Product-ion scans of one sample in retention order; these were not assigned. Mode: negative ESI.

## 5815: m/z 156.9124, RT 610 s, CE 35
Ion m/z  int [%]
59.0135  100
112.9221  5

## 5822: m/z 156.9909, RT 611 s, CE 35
Ion m/z  int [%]
59.0135  100
112.9221  6

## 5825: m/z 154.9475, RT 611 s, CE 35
Ion m/z  int [%]
59.0136  100
154.9471  2

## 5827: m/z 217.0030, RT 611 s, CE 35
Ion m/z  int [%]
59.0136  100
119.0166  2
174.9921  5

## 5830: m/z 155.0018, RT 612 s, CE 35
Ion m/z  int [%]
59.0136  100

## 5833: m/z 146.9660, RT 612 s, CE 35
Ion m/z  int [%]
61.9881  100

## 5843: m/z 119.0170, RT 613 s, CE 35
Ion m/z  int [%]
59.0136  100

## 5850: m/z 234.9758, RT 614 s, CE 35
Ion m/z  int [%]
59.0136  5
61.9881  100

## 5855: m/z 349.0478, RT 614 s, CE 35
Ion m/z  int [%]
59.0136  4
61.8992  3
70.0639  4
75.9398  4
77.0723  3
79.9571  23
80.9651  8
106.9806  10
136.0071  11
142.9309  4
148.1463  4
150.0226  4
165.0337  10
168.0562  4
177.0337  8
178.9332  7
182.9670  4
191.0493  23
221.0598  66
251.0703  100
289.0173  3
347.2435  4

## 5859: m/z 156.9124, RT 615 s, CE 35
Ion m/z  int [%]
59.0136  100
112.9222  7

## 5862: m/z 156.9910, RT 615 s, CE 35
Ion m/z  int [%]
59.0136  100
112.9221  7

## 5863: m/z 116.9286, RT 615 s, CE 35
Ion m/z  int [%]
59.0136  10
73.0292  4
75.0085  4
99.9255  100
116.9282  51

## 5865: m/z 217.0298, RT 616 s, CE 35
Ion m/z  int [%]
59.0136  100
174.9921  7

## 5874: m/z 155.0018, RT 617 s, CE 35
Ion m/z  int [%]
59.0136  100
76.9698  2

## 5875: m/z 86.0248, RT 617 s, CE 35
Ion m/z  int [%]
40.0063  52
41.9982  19
44.9979  100
57.9902  11
69.9016  10
75.0766  9
78.0927  10
78.0965  9
86.0242  14

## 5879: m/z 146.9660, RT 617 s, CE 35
Ion m/z  int [%]
61.9881  100

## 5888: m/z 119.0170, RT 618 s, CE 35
Ion m/z  int [%]
59.0136  100

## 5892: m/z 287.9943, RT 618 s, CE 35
Ion m/z  int [%]
59.0135  100
143.9517  3
203.9726  3
227.9729  2

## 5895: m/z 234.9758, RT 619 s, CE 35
Ion m/z  int [%]
59.0136  4
61.9881  100

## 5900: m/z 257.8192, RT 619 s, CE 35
Ion m/z  int [%]
45.9932  19
48.9746  17
58.0807  16
59.0136  33
61.9881  100
87.9282  18
101.8693  17
128.0055  18
178.9834  17
188.1214  16
190.8554  19
208.1742  18
223.7693  17

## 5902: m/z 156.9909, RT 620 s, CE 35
Ion m/z  int [%]
59.0136  100
96.9760  2
112.9222  8

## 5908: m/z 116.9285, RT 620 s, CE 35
Ion m/z  int [%]
59.0136  12
73.0293  3
75.0085  5
99.9255  100
116.9282  53

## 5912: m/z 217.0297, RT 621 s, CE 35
Ion m/z  int [%]
59.0136  100
174.9921  5

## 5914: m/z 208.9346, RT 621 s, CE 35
Ion m/z  int [%]
41.9982  15
44.9980  15
59.0136  38
63.8979  13
68.9955  100
70.0012  13
71.0420  14
112.8939  11
112.9854  26
154.9469  15
180.8637  16

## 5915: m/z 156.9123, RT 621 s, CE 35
Ion m/z  int [%]
59.0136  100
112.9222  8

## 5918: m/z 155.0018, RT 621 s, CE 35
Ion m/z  int [%]
59.0136  100

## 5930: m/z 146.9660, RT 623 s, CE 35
Ion m/z  int [%]
61.9881  100

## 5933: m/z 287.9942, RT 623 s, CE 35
Ion m/z  int [%]
59.0136  100
143.9517  4
203.9728  2

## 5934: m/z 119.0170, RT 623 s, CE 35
Ion m/z  int [%]
59.0136  100

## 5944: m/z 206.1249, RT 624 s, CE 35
Ion m/z  int [%]
59.0136  9
124.1215  100

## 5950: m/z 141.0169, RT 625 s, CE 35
Ion m/z  int [%]
59.0136  92
60.0169  100

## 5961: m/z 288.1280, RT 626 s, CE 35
Ion m/z  int [%]
59.0136  21
124.1216  100
141.0166  3
206.1247  12

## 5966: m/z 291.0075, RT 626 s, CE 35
Ion m/z  int [%]
59.0136  100
127.0009  77
141.0166  35

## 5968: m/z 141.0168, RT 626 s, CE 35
Ion m/z  int [%]
59.0136  97
60.0169  12
61.0178  100

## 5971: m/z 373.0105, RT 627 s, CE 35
Ion m/z  int [%]
59.0136  66
127.0009  100
141.0166  72
209.0040  4

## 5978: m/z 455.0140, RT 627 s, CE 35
Ion m/z  int [%]
59.0137  47
127.0012  100
141.0168  100
209.0041  12
223.0198  7
291.0071  6

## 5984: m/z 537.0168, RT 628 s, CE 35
Ion m/z  int [%]
127.0010  78
141.0166  100
142.0200  2
209.0039  13
223.0197  12
291.0071  19
305.0229  10
373.0099  2

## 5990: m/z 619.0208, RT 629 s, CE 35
Ion m/z  int [%]
127.0011  65
141.0167  100
142.0200  2
209.0039  9
223.0197  12
291.0070  21
305.0226  16
373.0096  9
387.0251  4

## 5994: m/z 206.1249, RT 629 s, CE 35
Ion m/z  int [%]
41.9982  6
59.0136  8
124.1216  100

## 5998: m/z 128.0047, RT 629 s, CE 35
Ion m/z  int [%]
44.9979  64
45.9931  100
46.0012  32
59.0136  24
60.0169  33

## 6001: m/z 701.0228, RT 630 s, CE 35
Ion m/z  int [%]
127.0010  51
141.0166  100
209.0038  10
223.0195  14
291.0068  22
305.0226  20
373.0094  16
387.0250  10
455.0128  2

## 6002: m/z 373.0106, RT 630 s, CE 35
Ion m/z  int [%]
59.0136  83
60.0169  20
67.8868  2
76.9740  2
99.8993  2
127.0009  100
128.0043  42
129.0054  5
141.0166  64
142.0199  44
209.0037  3
210.0075  3
215.8831  3
254.9819  2
270.1859  3
305.7668  2
367.2672  2

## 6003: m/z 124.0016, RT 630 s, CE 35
Ion m/z  int [%]
41.9982  100
59.0136  3

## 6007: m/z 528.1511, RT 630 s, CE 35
Ion m/z  int [%]
89.1135  9
116.9722  64
118.9692  100
141.0165  39
144.9039  8
201.0247  13
277.8669  7
281.9821  8
282.9752  9

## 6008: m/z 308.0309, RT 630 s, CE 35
Ion m/z  int [%]
56.9886  4
59.0136  100
60.0169  35
61.0178  28
61.9881  15
62.0212  11
75.0901  4
141.0166  24
141.0867  6
142.0199  19
143.0209  27
144.0242  22
172.8806  5
197.2024  5
295.6924  4

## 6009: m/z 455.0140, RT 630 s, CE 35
Ion m/z  int [%]
59.0136  53
60.0169  11
127.0009  100
127.9961  6
128.0043  33
129.0050  4
141.0166  91
142.0200  48
143.0210  3
209.0038  8
210.0073  6
223.0196  5
224.0230  4
291.0072  2
292.0109  4

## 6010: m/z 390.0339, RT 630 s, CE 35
Ion m/z  int [%]
53.9980  4
59.0136  100
60.0169  21
61.0178  29
61.9882  10
105.0532  5
141.0166  78
142.0200  76
143.0208  51
143.9912  8
144.0242  35
214.9389  4
312.7017  6
320.1966  4
333.9245  5

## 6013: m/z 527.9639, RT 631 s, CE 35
Ion m/z  int [%]
71.0062  14
72.0122  15
116.9722  96
117.9756  25
118.9692  100
141.0169  35
161.0862  16
283.2316  16
407.1159  16

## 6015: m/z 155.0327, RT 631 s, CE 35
Ion m/z  int [%]
59.0136  100
73.0293  15

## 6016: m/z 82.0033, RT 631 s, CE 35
Ion m/z  int [%]
41.0142  100
42.9792  36
58.0278  36
59.9833  34
66.0097  41
76.0511  29

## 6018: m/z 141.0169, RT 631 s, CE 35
Ion m/z  int [%]
59.0136  100

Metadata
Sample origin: Homo sapiens
MS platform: Thermo Orbitrap Fusion Lumos Tribrid
Preparation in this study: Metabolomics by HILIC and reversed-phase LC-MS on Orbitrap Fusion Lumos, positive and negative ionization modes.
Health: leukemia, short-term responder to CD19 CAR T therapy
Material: CAR-T cells
Treatment: untreated control
Method: HILIC negative mode
Dataset: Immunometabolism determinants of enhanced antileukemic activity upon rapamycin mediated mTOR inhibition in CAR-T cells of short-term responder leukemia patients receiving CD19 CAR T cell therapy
